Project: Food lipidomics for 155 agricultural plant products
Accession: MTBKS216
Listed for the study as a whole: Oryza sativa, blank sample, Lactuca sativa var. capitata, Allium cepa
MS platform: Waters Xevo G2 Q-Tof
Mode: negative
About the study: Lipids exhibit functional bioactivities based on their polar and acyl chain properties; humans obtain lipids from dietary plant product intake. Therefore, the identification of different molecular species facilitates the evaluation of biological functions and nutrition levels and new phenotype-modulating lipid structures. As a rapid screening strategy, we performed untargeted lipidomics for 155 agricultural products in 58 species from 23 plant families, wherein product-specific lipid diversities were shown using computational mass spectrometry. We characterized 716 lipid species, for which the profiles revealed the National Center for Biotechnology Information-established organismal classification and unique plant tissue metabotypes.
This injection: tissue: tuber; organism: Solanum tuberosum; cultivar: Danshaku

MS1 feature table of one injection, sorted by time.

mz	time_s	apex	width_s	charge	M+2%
224.897	539	1.1e2	2	-	-
144.922	540	2.1e2	2	-	-
144.883	540	3.9e2	3	-	-
697.481	540	1.8e2	2	-	-
158.892	540	1.8e2	2	-	-
182.839	540	1.7e2	1	-	-
693.455	541	3.3e2	2	-	-
107.024	541	1.3e2	2	-	-
146.970	541	3.6e2	2	-	-
695.458	541	3.6e2	5	-	-
162.896	542	1.2e2	2	-	-
121.039	542	1.4e2	3	-	-
255.823	542	1.6e2	4	-	-
199.810	542	1.4e2	2	-	-
142.882	543	2.7e2	2	-	-
148.049	543	4.0e2	2	-	-
139.008	543	1.6e2	4	-	-
320.714	543	3.5e2	2	-	-
693.441	543	2.4e2	2	-	-
261.895	543	9.9e1	3	-	-
694.459	544	2.5e2	1	-	-
136.050	544	1.8e2	3	-	-
141.018	544	1.9e2	1	-	-
162.891	544	1.8e2	2	-	-
121.028	544	1.4e2	1	-	-
107.028	544	1.2e2	2	-	-
162.844	544	1.1e2	2	-	-
300.205	544	3.2e2	2	-	-
159.977	544	2.4e2	1	-	-
197.815	544	1.7e2	1	-	-
696.477	545	2.1e2	2	-	-
110.042	546	1.9e2	3	-	-
142.885	546	2.7e2	4	-	-
148.053	546	1.8e2	1	-	-
197.809	546	4.0e2	3	-	-
146.965	546	3.4e2	5	-	-
123.052	546	1.6e2	1	-	-
146.884	546	1.4e2	2	-	-
221.844	547	2.2e2	2	-	-
144.881	547	3.6e2	3	-	-
324.710	547	2.3e2	2	-	-
199.806	547	1.3e2	1	-	-
101.938	547	2.2e2	2	-	-
121.030	548	1.8e2	1	-	-
320.711	548	4.6e2	2	-	-
137.009	548	1.6e2	2	-	-
734.480	548	1.3e2	2	-	-
195.811	548	3.4e2	3	-	-
224.932	548	1.0e2	2	-	-
106.042	549	1.6e2	2	-	-
136.051	549	1.1e2	3	-	-
221.839	550	2.2e2	2	-	-
121.040	550	1.8e2	2	-	-
197.809	550	3.0e2	2	-	-
142.882	550	3.3e2	1	-	-
322.717	550	3.0e2	1	-	-
107.026	550	1.7e2	2	-	-
324.711	550	2.4e2	2	-	-
216.878	550	1.2e2	3	-	-
697.479	550	1.1e2	3	-	-
231.930	551	2.6e2	2	-	-
162.838	551	2.4e2	2	-	-
187.937	551	1.0e2	1	-	-
142.041	551	9.8e1	2	-	-
158.893	551	1.4e2	3	-	-
243.892	552	1.2e2	2	-	-
142.885	552	2.3e2	1	-	-
195.813	552	2.5e2	2	-	-
139.005	552	1.3e2	2	-	-
324.716	553	1.4e2	5	-	-
144.886	553	2.6e2	2	-	-
134.035	553	2.2e2	2	-	-
187.943	553	1.8e2	2	-	-
138.020	553	1.4e2	2	-	-
123.053	553	1.3e2	4	-	-
121.040	553	4.3e2	3	-	-
320.718	553	3.7e2	3	-	-
106.039	553	1.9e2	2	-	-
693.448	554	2.5e2	2	-	-
219.855	554	2.2e2	3	-	-
189.863	554	1.7e2	1	-	-
195.809	554	2.8e2	2	-	-
159.973	554	1.5e2	1	-	-
245.897	554	1.2e2	3	-	-
221.845	554	1.7e2	2	-	-
139.005	554	1.2e2	2	-	-
322.712	555	3.3e2	2	-	-
243.954	555	1.9e2	2	-	-
320.711	555	3.8e2	2	-	-
146.965	556	3.5e2	3	-	-
195.813	556	1.4e2	2	-	-
144.881	556	3.0e2	18	-	-
107.025	556	1.9e2	4	-	-
119.949	556	1.8e2	2	-	-
162.892	556	1.4e2	3	-	-
671.470	556	3.4e2	2	-	-
695.468	556	3.3e2	4	-	-
282.917	556	1.5e2	1	-	-
696.469	557	2.7e2	3	1	-
189.866	557	1.1e2	2	-	-
134.035	557	1.8e2	3	-	-
197.810	557	4.1e2	4	-	-
756.439	558	1.6e2	3	-	-
136.051	558	1.4e2	2	-	-
218.870	558	1.2e2	3	-	-
146.880	558	1.2e2	1	-	-
199.805	558	2.7e2	2	-	-
669.447	558	2.5e2	4	-	-
159.976	558	2.4e2	4	-	-
187.940	559	2.0e2	4	-	-
197.807	559	2.7e2	2	-	-
696.453	559	1.1e2	3	-	-
106.040	559	2.1e2	2	-	-
160.892	559	1.1e2	2	-	-
141.018	559	1.0e2	2	-	-
255.822	560	1.8e2	3	-	-
119.946	560	1.1e2	4	-	-
671.467	560	4.6e2	3	-	-
221.845	560	2.6e2	4	-	-
134.895	560	1.2e2	2	-	-
322.718	561	4.6e2	7	-	-
288.750	561	3.2e2	2	-	-
221.841	561	2.3e2	3	-	-
672.480	561	2.0e2	1	-	-
195.808	561	2.2e2	2	-	-
101.933	561	1.9e2	2	-	-
695.464	562	4.9e2	2	-	-
265.150	562	1.8e2	3	-	-
182.836	562	1.4e2	2	-	-
320.715	562	4.6e2	5	-	-
204.937	562	1.2e2	2	-	-
160.843	562	1.3e2	2	-	-
322.715	563	4.1e2	1	-	-
134.033	563	1.9e2	2	-	-
181.938	563	1.4e2	2	-	-
124.053	563	9.7e1	2	-	-
197.811	564	2.7e2	4	-	-
134.898	564	1.6e2	2	-	-
125.035	564	1.2e2	2	-	-
146.967	564	2.9e2	1	-	-
221.842	564	2.5e2	3	-	-
199.804	565	2.3e2	2	-	-
150.071	565	1.4e2	2	-	-
142.885	565	4.0e2	1	-	-
162.891	565	1.8e2	2	-	-
159.974	565	9.8e1	2	-	-
671.445	565	2.0e2	2	-	-
696.447	566	1.9e2	2	-	-
695.469	566	2.8e2	3	-	-
243.902	566	2.4e2	3	-	-
320.716	567	4.9e2	2	-	-
693.440	567	3.0e2	1	-	-
162.900	567	1.2e2	3	-	-
255.824	567	1.2e2	3	-	-
195.812	568	2.9e2	2	-	-
695.455	569	3.5e2	3	-	-
201.957	569	1.4e2	1	-	-
695.472	570	4.0e2	2	-	-
107.027	570	1.3e2	1	-	-
300.206	570	5.0e2	1	-	-
164.837	570	2.7e2	1	-	-
142.884	570	2.7e2	2	-	-
139.006	570	1.5e2	3	-	-
195.809	570	2.5e2	2	-	-
693.459	570	2.1e2	1	-	-
144.881	571	2.8e2	2	-	-
324.713	571	1.6e2	3	-	-
219.838	571	3.2e2	2	-	-
185.906	571	3.1e2	2	-	-
134.894	572	1.4e2	2	-	-
145.049	572	1.3e2	1	-	-
300.198	572	1.8e2	2	-	-
318.720	573	1.6e2	1	-	-
162.894	573	1.1e2	2	-	-
221.839	573	2.3e2	1	-	-
197.809	574	4.8e2	2	-	-
136.054	574	2.4e2	2	-	-
123.054	574	1.9e2	1	-	-
162.840	574	1.0e2	2	-	-
696.475	574	2.4e2	2	-	-
144.879	575	4.8e2	2	-	-
672.478	575	2.1e2	2	-	-
300.204	575	1.4e2	2	-	-
124.050	575	1.1e2	4	-	-
199.804	575	1.0e2	2	-	-
322.714	575	2.9e2	2	-	-
106.041	575	1.8e2	2	-	-
485.286	576	2.1e2	1	-	-
672.466	576	1.1e2	3	-	-
127.050	576	1.4e2	1	-	-
201.957	577	3.0e2	2	-	-
197.807	577	3.2e2	2	-	-
135.050	577	1.0e2	2	-	-
146.962	577	3.7e2	2	-	-
318.715	577	3.0e2	1	-	-
255.819	577	1.1e2	3	-	-
123.058	578	1.9e2	3	-	-
693.445	578	1.6e2	1	-	-
101.935	578	1.4e2	2	-	-
243.898	578	3.7e2	6	-	-
324.716	578	2.4e2	2	-	-
144.883	579	4.7e2	3	-	-
121.041	579	2.6e2	3	-	-
134.035	579	2.2e2	4	-	-
109.035	579	2.6e2	2	-	-
106.042	579	1.8e2	2	-	-
695.478	580	2.9e2	2	-	-
221.841	580	3.5e2	2	-	-
671.460	580	3.1e2	2	-	-
322.715	580	3.0e2	4	-	-
195.812	580	3.0e2	6	-	-
157.052	580	1.6e2	4	-	-
177.903	580	1.1e2	1	-	-
182.837	581	1.9e2	3	-	-
144.879	581	4.8e2	3	-	-
199.806	581	1.8e2	5	-	-
142.881	581	3.6e2	1	-	-
695.460	581	3.9e2	1	-	-
148.048	582	1.7e2	3	-	-
187.939	582	1.2e2	3	-	-
197.808	582	4.1e2	3	-	-
144.884	582	3.0e2	2	-	-
219.850	582	2.9e2	1	-	-
288.753	582	1.2e2	3	-	-
101.934	583	1.5e2	3	-	-
261.893	583	2.0e2	2	-	-
187.943	583	1.5e2	2	-	-
142.885	583	4.5e2	2	-	-
219.847	584	3.7e2	2	-	-
696.466	584	1.7e2	3	-	-
138.018	585	1.0e2	1	-	-
159.981	585	1.4e2	2	-	-
162.071	585	1.1e2	3	-	-
226.897	585	9.8e1	2	-	-
182.839	585	2.6e2	1	-	-
144.922	585	9.8e1	2	-	-
187.947	586	1.2e2	1	-	-
324.716	586	3.3e2	3	-	-
756.450	586	2.3e2	2	-	-
485.278	586	1.3e2	1	-	-
137.033	586	1.2e2	3	-	-
195.811	587	3.3e2	7	-	-
221.849	587	2.4e2	1	-	-
148.052	587	1.5e2	3	-	-
136.055	587	1.4e2	1	-	-
119.952	587	1.2e2	4	-	-
758.451	587	1.6e2	3	-	-
286.755	587	1.6e2	3	-	-
197.804	587	3.8e2	5	-	-
146.965	588	4.7e2	2	-	-
106.040	588	2.4e2	3	-	-
671.453	588	1.7e2	2	-	-
199.806	588	3.0e2	2	-	-
119.943	588	1.7e2	1	-	-
159.977	588	1.6e2	1	-	-
138.022	588	1.4e2	1	-	-
243.951	588	1.2e2	4	-	-
197.811	588	3.9e2	3	-	-
320.713	589	3.7e2	1	-	-
199.801	589	3.2e2	2	-	-
163.052	590	1.8e2	1	-	-
243.897	590	4.6e2	7	-	-
142.879	590	4.0e2	3	-	-
146.966	590	4.0e2	4	-	-
187.944	590	2.5e2	2	-	-
669.449	590	1.5e2	2	-	-
106.040	590	1.6e2	1	-	-
318.712	590	1.4e2	2	-	-
134.035	590	1.4e2	3	-	-
123.058	590	2.6e2	1	-	-
696.466	590	2.3e2	2	-	-
221.840	590	2.3e2	3	-	-
148.053	591	1.3e2	2	-	-
137.041	591	1.0e2	1	-	-
697.482	591	1.3e2	2	-	-
124.050	591	2.4e2	1	-	-
144.920	592	2.0e2	2	-	-
318.720	592	1.7e2	4	-	-
695.467	592	2.9e2	6	-	-
286.761	592	1.7e2	1	-	-
191.860	592	1.1e2	3	-	-
672.475	592	1.5e2	2	-	-
130.990	593	3.1e2	2	-	-
221.845	593	1.9e2	2	-	-
137.013	593	1.4e2	1	-	-
106.043	593	2.5e2	3	-	-
179.856	593	1.2e2	4	-	-
693.470	594	2.6e2	1	-	-
189.860	594	1.6e2	2	-	-
182.834	594	1.9e2	2	-	-
197.811	595	4.0e2	5	-	-
322.710	595	2.9e2	2	-	-
344.181	595	1.4e2	3	-	-
672.453	595	3.4e2	2	-	-
159.975	595	1.4e2	2	-	-
177.862	595	2.1e2	2	-	-
123.054	596	2.3e2	3	-	-
130.039	596	1.1e2	2	-	-
320.716	596	3.8e2	5	-	-
695.458	596	4.2e2	2	-	-
257.821	596	1.8e2	3	-	-
221.847	596	1.1e2	2	-	-
144.881	597	3.7e2	4	-	-
322.715	597	3.7e2	2	-	-
671.463	597	2.3e2	5	-	-
138.020	597	1.1e2	2	-	-
130.992	597	1.4e2	2	-	-
195.815	597	2.8e2	3	-	-
255.820	598	1.9e2	2	-	-
324.708	598	1.6e2	1	-	-
240.874	598	1.6e2	1	-	-
319.227	598	1.2e2	2	-	-
693.453	598	2.0e2	2	-	-
204.934	598	1.6e2	2	-	-
148.054	598	1.5e2	2	-	-
144.883	599	2.8e2	2	-	-
671.480	599	1.5e2	2	-	-
158.978	600	4.1e2	2	-	-
195.811	600	2.7e2	3	-	-
139.009	600	1.2e2	4	-	-
159.976	601	3.0e2	2	-	-
257.821	601	1.3e2	3	-	-
134.035	601	1.2e2	3	-	-
226.904	601	1.3e2	3	-	-
138.021	601	1.1e2	4	-	-
485.284	602	1.9e2	1	-	-
199.804	602	1.7e2	2	-	-
432.627	602	1.1e2	3	-	-
221.842	602	2.7e2	1	-	-
137.009	602	1.1e2	3	-	-
243.899	602	3.2e2	4	-	-
144.883	602	3.0e2	1	-	-
133.044	602	1.4e2	1	-	-
695.465	603	3.9e2	7	-	-
107.026	603	1.8e2	3	-	-
195.813	603	2.3e2	2	-	-
187.941	603	1.8e2	2	-	-
255.817	603	1.2e2	2	-	-
197.807	603	3.0e2	4	-	-
322.720	603	2.7e2	1	-	-
288.753	603	1.7e2	2	-	-
428.629	603	1.4e2	2	-	-
110.048	604	1.8e2	2	-	-
756.438	604	2.3e2	1	-	-
123.056	604	2.5e2	1	-	-
109.047	605	1.9e2	2	-	-
137.031	605	1.5e2	2	-	-
671.460	605	4.5e2	3	-	-
142.882	605	2.7e2	3	-	-
696.463	606	1.4e2	2	-	-
189.862	606	1.0e2	2	-	-
221.843	606	3.7e2	1	-	-
199.808	606	3.7e2	2	-	-
286.756	606	1.9e2	2	-	-
693.456	606	1.2e2	6	-	-
695.457	607	3.6e2	1	-	-
162.845	607	2.8e2	2	-	-
197.811	607	1.8e2	3	-	-
320.724	607	2.6e2	2	-	-
127.058	607	2.4e2	1	-	-
485.289	607	1.5e2	2	-	-
146.881	607	1.4e2	5	-	-
669.438	607	1.9e2	1	-	-
324.711	607	1.8e2	4	-	-
195.810	608	3.7e2	2	-	-
146.969	608	2.6e2	3	-	-
322.714	608	4.1e2	4	-	-
695.470	608	4.0e2	1	-	-
146.966	608	3.8e2	1	-	-
201.955	608	2.0e2	2	-	-
693.444	608	1.6e2	3	-	-
134.899	609	1.8e2	1	-	-
122.035	609	1.2e2	2	-	-
123.060	609	2.2e2	2	-	-
485.277	609	1.1e2	3	-	-
101.938	610	5.0e2	1	-	-
195.807	610	4.6e2	1	-	-
144.879	610	3.4e2	2	-	-
322.708	611	3.7e2	3	-	-
102.934	611	1.2e2	2	-	-
134.036	611	2.1e2	2	-	-
144.883	611	2.9e2	1	-	-
148.048	612	2.9e2	1	-	-
162.893	612	1.4e2	1	-	-
243.905	612	4.1e2	2	-	-
221.843	612	2.0e2	2	-	-
430.631	612	1.8e2	2	-	-
182.840	612	1.0e2	3	-	-
324.699	612	3.6e2	2	-	-
255.821	612	2.0e2	2	-	-
169.876	612	1.1e2	2	-	-
159.977	612	1.9e2	1	-	-
162.841	613	1.9e2	3	-	-
257.817	613	1.1e2	2	-	-
322.720	613	3.7e2	3	-	-
693.450	613	2.1e2	1	-	-
157.931	613	1.7e2	1	-	-
263.888	613	1.6e2	2	-	-
318.713	613	1.9e2	2	-	-
142.043	614	1.6e2	2	-	-
